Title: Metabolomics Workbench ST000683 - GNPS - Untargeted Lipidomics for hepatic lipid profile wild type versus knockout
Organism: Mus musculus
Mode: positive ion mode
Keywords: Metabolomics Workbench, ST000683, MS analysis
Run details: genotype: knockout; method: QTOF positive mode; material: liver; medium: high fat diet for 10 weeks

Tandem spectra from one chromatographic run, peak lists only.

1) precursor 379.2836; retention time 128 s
+++ [> 30 %]	232.076,250.087,287.237,319.200
++ [5–30 %]	101.111,189.165,203.074,204.081,214.953,245.222,256.969,257.002,269.229,362.209

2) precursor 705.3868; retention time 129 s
+++ [> 30 %]	175.121
++ [5–30 %]	59.062,184.069,310.254,351.234,426.269,617.157,617.188,645.117
+ [≤ 5 %]	174.085,185.074,377.271

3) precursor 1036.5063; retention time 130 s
+++ [> 30 %]	531.274,548.299,1036.507
++ [5–30 %]	397.201

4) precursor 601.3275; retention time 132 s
+++ [> 30 %]	345.211,601.327
++ [5–30 %]	71.062
+ [≤ 5 %]	599.408

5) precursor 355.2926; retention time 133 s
+++ [> 30 %]	295.195
++ [5–30 %]	245.227,263.238,337.275

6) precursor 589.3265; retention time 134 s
+++ [> 30 %]	589.327
++ [5–30 %]	59.064
+ [≤ 5 %]	531.272,587.457

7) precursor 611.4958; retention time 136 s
+++ [> 30 %]	295.194,551.431
++ [5–30 %]	355.212

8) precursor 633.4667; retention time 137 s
+++ [> 30 %]	573.415
++ [5–30 %]	355.282,573.344,616.174
+ [≤ 5 %]	377.194

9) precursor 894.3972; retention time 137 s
+++ [> 30 %]	638.158,894.399
++ [5–30 %]	594.167
+ [≤ 5 %]	521.139,656.171

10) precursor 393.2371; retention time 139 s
+++ [> 30 %]	393.239
++ [5–30 %]	149.021,150.030,311.168
+ [≤ 5 %]	151.027,205.077,267.157,280.158,310.165,310.214,333.170,333.221,351.242,352.185

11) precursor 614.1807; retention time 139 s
+++ [> 30 %]	614.180
++ [5–30 %]	555.166,573.418
+ [≤ 5 %]	314.301,335.131,336.125,485.115,487.268,507.380,546.358,554.249,573.349,597.324,597.384

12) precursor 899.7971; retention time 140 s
+++ [> 30 %]	368.353,602.527,644.316,840.541
++ [5–30 %]	369.354,546.344,546.364,577.519,578.522,600.506,601.522,626.532,882.727,882.778

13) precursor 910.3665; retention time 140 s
+++ [> 30 %]	654.125,910.371
++ [5–30 %]	524.360,546.348
+ [≤ 5 %]	104.110,487.276,506.358,562.316,610.146,654.352,672.139,850.343,874.595,892.589

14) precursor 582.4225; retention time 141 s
+++ [> 30 %]	524.373
++ [5–30 %]	184.074,506.362,582.426

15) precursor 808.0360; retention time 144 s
+++ [> 30 %]	546.354
++ [5–30 %]	487.277,547.356,808.036

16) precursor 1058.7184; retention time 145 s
+++ [> 30 %]	1058.719
++ [5–30 %]	1047.731
+ [≤ 5 %]	104.107,506.360,524.371,525.375,538.391,546.354,797.031,1048.740,1055.336,1055.834

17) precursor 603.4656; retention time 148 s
+++ [> 30 %]	321.210,603.465

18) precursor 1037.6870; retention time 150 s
+++ [> 30 %]	524.371,546.355,1037.692
++ [5–30 %]	506.341,525.370,547.370,1027.628,1027.669
+ [≤ 5 %]	547.341,1028.636

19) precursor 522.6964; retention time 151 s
+++ [> 30 %]	184.072,459.220,491.795,492.293,500.799
++ [5–30 %]	104.106,192.958,460.227,463.235,477.221,501.304,506.350,506.372,507.351

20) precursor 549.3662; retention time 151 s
+++ [> 30 %]	532.277,549.363
++ [5–30 %]	119.086,489.279,490.287
+ [≤ 5 %]	120.090,133.066

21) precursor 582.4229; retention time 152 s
+++ [> 30 %]	524.372
++ [5–30 %]	184.073,506.361,582.426

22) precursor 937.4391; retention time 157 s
+++ [> 30 %]	301.142,659.290,937.442

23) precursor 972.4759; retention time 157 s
+++ [> 30 %]	637.306,654.331
++ [5–30 %]	581.242,638.308,655.335,972.479

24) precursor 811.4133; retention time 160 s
+++ [> 30 %]	175.119,811.418

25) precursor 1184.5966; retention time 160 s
+++ [> 30 %]	531.275,1184.602
++ [5–30 %]	548.300,637.307
+ [≤ 5 %]	397.201

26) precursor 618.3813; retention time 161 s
+++ [> 30 %]	618.380
++ [5–30 %]	88.113,531.269,559.170
+ [≤ 5 %]	119.085,184.072,477.355,558.175,560.365,583.396

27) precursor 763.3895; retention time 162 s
+++ [> 30 %]	127.098,763.395
++ [5–30 %]	616.176,643.303,703.258,703.511
+ [≤ 5 %]	110.076,321.207,643.332,659.297,660.276,703.386,703.435,703.475

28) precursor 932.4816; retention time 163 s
+++ [> 30 %]	637.307,654.332
++ [5–30 %]	581.241,932.489

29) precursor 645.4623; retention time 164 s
+++ [> 30 %]	89.061,115.084,133.084,315.225,367.217,367.248,504.389,524.836,547.357,585.201
++ [5–30 %]	155.099,460.283,547.345,585.173

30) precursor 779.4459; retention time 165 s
+++ [> 30 %]	143.154,779.438
++ [5–30 %]	617.165,617.185,659.286,675.227,716.348,719.493,762.402
+ [≤ 5 %]	184.072
